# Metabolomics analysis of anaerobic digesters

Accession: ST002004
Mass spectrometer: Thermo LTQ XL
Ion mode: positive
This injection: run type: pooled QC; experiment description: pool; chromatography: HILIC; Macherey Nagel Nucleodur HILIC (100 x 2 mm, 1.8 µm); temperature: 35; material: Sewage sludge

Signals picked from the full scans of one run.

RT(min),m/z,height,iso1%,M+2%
18.77,287.117,8.9e4,-,-
18.77,242.087,1.2e4,-,-
18.77,165.115,1.1e4,-,-
18.77,411.321,8.7e3,-,-
18.78,243.287,1.2e4,-,-
18.80,268.102,1.3e4,-,-
18.81,140.001,3.7e5,-,-
18.81,302.305,1.1e4,-,-
18.83,64.015,4.6e5,-,-
18.83,120.966,5.7e4,-,-
18.83,364.091,1.7e4,-,-
18.83,200.028,1.0e4,-,-
18.84,101.071,5.6e4,-,-
18.84,325.072,1.3e4,-,-
18.84,206.992,1.3e4,-,-
18.86,164.120,1.1e4,-,-
18.86,166.112,9.9e3,-,-
18.89,64.015,3.8e5,2,-
18.89,164.103,2.1e4,-,-
18.89,204.141,1.2e4,-,-
18.89,77.071,1.1e4,-,-
18.89,255.989,8.3e3,-,-
18.90,104.107,9.7e3,-,-
18.93,105.042,1.1e4,-,-
18.95,64.015,3.6e5,-,-
18.95,180.978,6.6e4,-,-
18.95,590.425,1.9e4,-,-
18.95,114.091,1.3e4,-,-
18.95,286.105,1.2e4,-,-
18.96,165.109,1.9e5,-,-
18.98,112.896,2.1e4,-,-
18.98,114.893,1.1e4,-,-
18.99,256.949,1.1e4,-,-
19.01,140.001,3.3e5,-,-
19.01,287.116,8.4e4,-,-
19.01,164.106,5.7e4,-,-
19.01,164.100,1.4e4,-,-
19.02,358.367,8.2e3,-,-
19.04,124.094,2.3e4,-,-
19.04,243.287,1.1e4,-,-
19.04,79.990,1.1e4,-,-
19.04,398.002,9.3e3,-,-
19.05,164.107,6.4e4,-,-
19.05,117.113,1.6e4,-,-
19.05,391.283,1.3e4,-,-
19.05,83.060,1.2e4,-,-
19.05,503.377,9.0e3,-,-
19.07,81.987,4.5e4,-,-
19.07,325.073,1.4e4,-,-
19.07,288.117,1.2e4,-,-
19.07,141.005,1.1e4,-,-
19.07,207.159,1.1e4,-,-
19.08,80.993,1.4e4,-,-
19.10,96.921,1.6e4,-,-
19.10,286.107,1.6e4,-,-
19.11,98.975,1.1e4,-,-
19.11,123.093,8.5e3,-,-
19.13,112.896,1.8e4,-,-
19.17,164.106,6.7e4,-,-
19.17,117.113,1.3e4,-,-
19.17,165.115,1.2e4,-,-
19.17,267.172,9.4e3,-,-
19.17,480.280,9.0e3,-,-
19.17,547.403,8.6e3,-,-
19.19,146.093,1.9e4,-,-
19.19,105.042,1.5e4,-,-
19.20,140.001,3.0e5,-,-
19.20,81.987,3.3e4,-,-
19.20,289.113,8.7e3,-,-
19.22,77.071,1.9e4,-,-
19.22,158.986,1.6e4,-,-
19.22,204.141,1.1e4,-,-
19.23,59.061,2.1e4,-,-
19.23,326.067,1.5e4,-,-
19.23,198.950,1.1e4,-,-
19.25,59.061,2.9e4,-,-
19.25,118.086,2.5e4,-,-
19.25,200.027,1.3e4,-,-
19.25,165.965,1.2e4,-,-
19.25,151.096,1.1e4,-,-
19.25,81.044,1.0e4,-,-
19.26,181.028,3.2e5,-,-
19.26,98.975,1.4e4,-,-
19.26,155.154,1.1e4,-,-
19.27,287.116,1.0e5,10,-
19.27,146.094,2.0e4,-,-
19.32,64.015,3.9e5,-,-
19.32,286.119,2.6e4,-,-
19.32,268.097,1.7e4,-,-
19.32,83.060,1.2e4,-,-
19.32,503.376,1.0e4,-,-
19.32,165.050,1.0e4,-,-
19.32,163.132,8.9e3,-,-
19.36,398.001,1.1e4,-,-
19.36,193.143,8.6e3,-,-
19.39,183.047,8.2e3,-,-
19.41,120.966,3.9e4,-,-
19.41,202.027,8.6e3,-,-
19.42,140.001,3.0e5,-,-
19.42,98.975,1.5e4,-,-
19.44,200.018,1.2e4,-,-
19.45,178.125,2.2e4,-,-
19.45,164.117,1.6e4,-,-
19.47,64.015,3.8e5,-,-
19.47,164.106,4.6e4,-,-
19.47,286.106,1.3e4,-,-
19.47,158.985,1.0e4,-,-
19.47,524.305,9.8e3,-,-
19.47,503.377,8.2e3,-,-
19.51,153.090,1.0e4,-,-
19.53,306.264,1.1e4,-,-
19.54,267.172,9.3e3,-,-
19.56,164.140,1.3e4,-,-
19.59,98.975,1.2e4,-,-
19.59,164.120,1.2e4,-,-
19.59,309.098,8.9e3,-,-
19.59,141.005,8.4e3,-,-
19.60,287.116,9.0e4,-,-
19.60,183.047,1.4e4,-,-
19.60,217.049,1.2e4,-,-
19.60,398.002,1.0e4,-,-
19.60,193.143,9.9e3,-,-
19.60,411.322,9.2e3,-,-
19.62,114.091,1.5e4,-,-
19.63,112.895,2.5e4,-,-
19.63,326.068,1.5e4,-,-
19.63,176.139,1.5e4,-,-
19.63,480.279,8.2e3,-,-
19.66,200.019,1.5e4,-,-
19.66,83.060,1.0e4,-,-
19.68,60.057,1.1e4,-,-
19.68,358.368,1.1e4,-,-
19.69,64.015,3.8e5,-,-
19.69,325.073,1.6e4,-,-
19.69,200.027,1.3e4,-,-
19.69,302.305,1.2e4,-,-
19.69,82.970,1.2e4,-,-
19.69,96.921,1.1e4,-,-
19.69,524.305,1.0e4,-,-
19.71,118.086,3.2e4,-,-
19.71,286.120,1.7e4,-,-
19.71,268.102,1.2e4,-,-
19.71,124.086,8.3e3,-,-
19.72,165.115,1.2e4,-,-
19.74,256.951,8.6e3,-,-
19.75,81.988,3.2e4,-,-
19.75,59.061,2.2e4,-,-
19.75,165.965,9.2e3,-,-
19.75,167.110,8.5e3,-,-
19.77,241.000,1.0e4,-,-
19.80,268.103,1.2e4,-,-
19.81,140.001,3.0e5,-,-
19.81,384.082,1.7e4,-,-
19.81,243.287,8.4e3,-,-
19.83,112.895,2.5e4,-,-
19.83,77.071,1.4e4,-,-
19.83,61.047,9.3e3,-,-
19.84,204.016,1.5e4,-,-
19.84,151.096,1.4e4,-,-
19.84,590.425,1.4e4,-,-
19.84,158.984,9.5e3,-,-
19.84,95.060,8.9e3,-,-
19.86,146.099,1.2e4,-,-
19.87,150.094,1.1e4,-,-
19.87,326.069,1.0e4,-,-
19.89,286.107,1.5e4,-,-
19.89,200.019,1.1e4,-,-
19.89,200.027,1.1e4,-,-
19.90,64.015,4.0e5,-,-
19.90,104.992,1.5e4,-,-
19.92,120.966,3.9e4,-,-
19.92,358.368,1.2e4,-,-
19.93,268.097,2.3e4,-,-
19.93,286.106,1.3e4,-,-
19.95,183.047,1.5e4,-,-
19.96,178.125,2.1e4,-,-
19.96,117.113,1.3e4,-,-
19.98,60.057,1.1e4,-,-
19.99,158.996,6.6e4,-,-
19.99,164.099,1.4e4,-,-
20.01,140.001,2.8e5,-,-
20.01,165.109,2.1e5,-,-
20.04,435.250,1.9e4,-,-
20.04,139.991,8.8e3,-,-
20.05,181.028,3.1e5,-,-
20.05,165.109,2.1e5,-,-
20.05,287.117,1.1e5,-,-
20.05,242.087,1.2e4,-,-
20.05,98.975,1.1e4,-,-
20.05,155.154,1.1e4,-,-
20.08,268.097,1.8e4,-,-
20.08,79.990,9.5e3,-,-
20.10,105.042,1.3e4,-,-
20.10,243.287,1.0e4,-,-
20.10,95.060,8.3e3,-,-
20.11,141.005,9.4e3,-,-
20.13,411.322,8.4e3,-,-
20.14,164.079,1.1e4,-,-
20.14,286.123,1.0e4,-,-
20.14,391.284,1.0e4,-,-
20.14,165.965,9.0e3,-,-
20.17,326.068,9.6e3,-,-
20.19,60.044,4.6e5,-,-
20.20,164.140,1.1e4,-,-
20.22,105.042,1.2e4,-,-
20.22,146.099,1.1e4,-,-
20.23,166.114,1.4e4,-,-
20.23,503.377,8.4e3,-,-
20.25,140.001,2.3e5,-,-
20.25,611.355,1.6e4,-,-
20.28,59.062,9.3e3,-,-
20.28,114.893,9.2e3,-,-
20.29,146.093,1.6e4,-,-
20.29,326.066,1.3e4,-,-
20.29,98.975,1.0e4,-,-
20.31,165.109,2.2e5,-,-
20.31,164.140,1.5e4,-,-
20.32,64.015,3.3e5,-,-
20.32,146.094,2.0e4,-,-
20.32,59.073,8.3e3,-,-
20.34,112.895,1.8e4,-,-
20.34,199.180,9.3e3,-,-
20.37,286.107,1.6e4,-,-
20.37,378.321,8.4e3,-,-
20.38,165.109,2.7e5,-,-
20.38,81.987,4.5e4,-,-
20.38,268.096,2.3e4,-,-
20.38,77.071,2.1e4,-,-
20.38,66.149,9.3e3,-,-
20.40,325.073,1.6e4,-,-
20.40,268.101,1.2e4,-,-
20.41,164.114,4.3e4,-,-
20.41,164.079,1.3e4,-,-
20.43,204.141,1.5e4,-,-
20.43,104.107,1.1e4,-,-
20.43,98.975,9.5e3,-,-
20.46,83.060,1.2e4,-,-
20.46,105.042,1.0e4,-,-
20.46,146.095,9.0e3,-,-
20.49,56.049,9.1e3,-,-
20.50,164.113,6.7e4,-,-
20.50,455.347,1.3e4,-,-
20.52,164.107,8.0e4,-,-
20.52,81.988,4.2e4,-,-
20.52,267.171,8.3e3,-,-
20.52,212.086,8.1e3,-,-
20.53,286.122,1.4e4,-,-
20.53,278.955,8.6e3,-,-
20.55,146.099,1.1e4,-,-
20.55,158.984,1.1e4,-,-
20.55,164.121,1.0e4,-,-
20.55,289.112,9.0e3,-,-
20.56,117.113,2.2e4,-,-
20.59,64.015,3.5e5,-,-
20.59,140.001,2.2e5,-,-
20.59,503.377,1.2e4,-,-
20.59,81.044,9.0e3,-,-
20.61,112.896,2.1e4,-,-
20.62,151.096,1.1e4,-,-
20.64,60.057,1.2e4,-,-
20.64,104.107,9.3e3,-,-
20.67,164.106,6.1e4,-,-
20.67,364.091,1.6e4,-,-
20.70,59.061,2.8e4,-,-
20.70,96.921,1.2e4,-,-
20.70,524.306,1.0e4,-,-
20.70,267.172,1.0e4,-,-
20.71,391.283,9.3e3,-,-
20.73,64.015,3.2e5,-,-
20.73,192.141,5.0e4,-,-
20.73,178.125,2.6e4,-,-
20.74,144.982,2.9e4,-,-
20.74,112.895,2.5e4,-,-
20.77,325.072,1.4e4,-,-
20.77,240.999,8.6e3,-,-
20.77,167.110,8.1e3,-,-
20.79,268.097,2.6e4,-,-
20.79,163.968,1.0e4,-,-
20.80,124.095,1.7e4,-,-
20.82,164.107,8.5e4,-,-
20.82,286.106,1.6e4,-,-
20.82,158.986,1.1e4,-,-
20.82,98.975,1.0e4,-,-
20.82,243.287,9.8e3,-,-
20.82,503.376,9.6e3,-,-
20.82,81.044,9.3e3,-,-
20.82,195.122,9.1e3,-,-
20.83,183.047,1.2e4,-,-
20.83,60.057,1.1e4,-,-
20.85,59.061,2.1e4,-,-
20.86,165.109,2.7e5,-,-
20.88,463.303,1.6e4,42,-
20.88,114.892,9.8e3,-,-
20.89,105.042,1.1e4,-,-
20.91,60.063,2.8e4,-,-
20.92,164.118,2.0e4,-,-
20.95,164.106,5.6e4,-,-
20.95,146.093,2.0e4,-,-
20.97,164.080,1.6e4,-,-
20.97,82.970,1.2e4,-,-
20.97,286.122,1.2e4,-,-
20.97,104.992,1.1e4,-,-
20.97,124.087,1.0e4,-,-
20.98,164.093,8.2e3,-,-
21.00,165.109,2.4e5,-,-
21.00,158.012,4.3e4,-,-
21.00,326.067,1.4e4,-,-
21.00,391.284,8.7e3,-,-
21.01,200.027,8.5e3,-,-
21.03,64.015,3.3e5,-,-
21.03,74.096,1.1e5,-,-
21.03,117.113,2.7e4,-,-
21.03,325.073,1.6e4,-,-
21.04,101.071,8.0e4,-,-
21.04,503.376,1.1e4,-,-
21.04,167.110,9.2e3,-,-
21.07,104.107,1.1e4,-,-
21.07,61.047,1.0e4,-,-
21.09,325.073,1.6e4,-,-
21.10,166.112,1.5e4,-,-
21.10,382.028,1.1e4,-,-
21.12,104.107,9.4e3,-,-
21.16,268.103,1.4e4,-,-
21.16,384.082,1.0e4,-,-
21.16,458.350,9.6e3,-,-
21.19,330.337,9.7e3,-,-
21.21,64.015,3.1e5,-,-
21.21,146.094,1.2e4,-,-
21.22,165.109,2.7e5,-,-
21.22,155.154,1.1e4,-,-
21.24,286.106,1.3e4,-,-
21.24,146.099,1.2e4,-,-
21.24,114.892,1.1e4,-,-
21.24,267.172,1.1e4,-,-
21.24,218.996,1.1e4,-,-
21.24,568.332,8.4e3,-,-
21.25,326.067,1.0e4,-,-
21.27,286.108,1.4e4,-,-
21.30,158.996,3.5e4,-,-
21.34,165.109,2.7e5,-,-
21.34,114.091,1.6e4,-,-
21.36,288.117,1.4e4,-,-
21.37,178.125,2.3e4,-,-
21.37,306.263,1.1e4,-,-
21.40,567.328,1.8e4,-,-
21.40,98.975,1.1e4,-,-
21.40,96.921,9.8e3,-,-
21.42,146.094,2.2e4,-,-
21.42,268.097,1.8e4,-,-
21.42,164.120,1.4e4,-,-
21.42,326.066,1.2e4,-,-
21.43,524.305,1.1e4,-,-
21.43,138.938,9.6e3,-,-
21.45,112.896,2.5e4,-,-
21.46,83.060,1.3e4,-,-
21.48,463.305,1.0e4,-,-
21.51,158.996,3.6e4,-,-
21.51,117.113,2.9e4,-,-
21.51,146.093,1.5e4,-,-
21.52,196.952,4.1e4,-,-
21.54,286.107,1.6e4,-,-
21.54,455.347,1.6e4,-,-
21.57,286.120,1.7e4,-,-
21.57,164.140,9.8e3,-,-
21.58,378.321,8.4e3,-,-
21.60,163.968,1.3e4,-,-
21.61,268.103,1.4e4,-,-
21.63,165.109,2.7e5,-,-
21.64,60.044,4.1e5,-,-
21.64,120.966,2.8e4,-,-
21.66,286.105,1.3e4,-,-
21.67,165.113,4.2e5,-,-
21.67,165.109,2.9e5,-,-
21.69,178.125,2.6e4,-,-
21.70,112.895,2.9e4,-,-
21.72,96.922,1.1e4,-,-
21.72,302.305,1.0e4,-,-
21.73,204.995,8.3e3,-,-
21.73,356.351,8.2e3,-,-
21.75,64.015,2.8e5,-,-
21.75,150.094,1.6e4,-,-
21.75,503.376,9.6e3,-,-
21.75,105.042,9.1e3,-,-
21.75,167.110,8.9e3,-,-
21.75,207.159,8.5e3,-,-
21.75,547.403,8.4e3,-,-
21.76,391.284,1.2e4,-,-
21.78,325.073,1.4e4,-,-
21.81,165.107,1.5e4,-,-
21.84,166.116,9.2e3,-,-
21.85,64.015,2.9e5,-,-
21.85,164.106,7.2e4,-,-
21.85,146.093,3.2e4,-,-
21.85,151.096,1.0e4,-,-
21.85,80.993,8.4e3,-,-
21.90,165.109,2.9e5,-,-
21.91,124.094,1.9e4,-,-
21.91,302.305,1.2e4,-,-
21.93,325.072,1.2e4,-,-
21.94,287.117,9.9e4,-,-
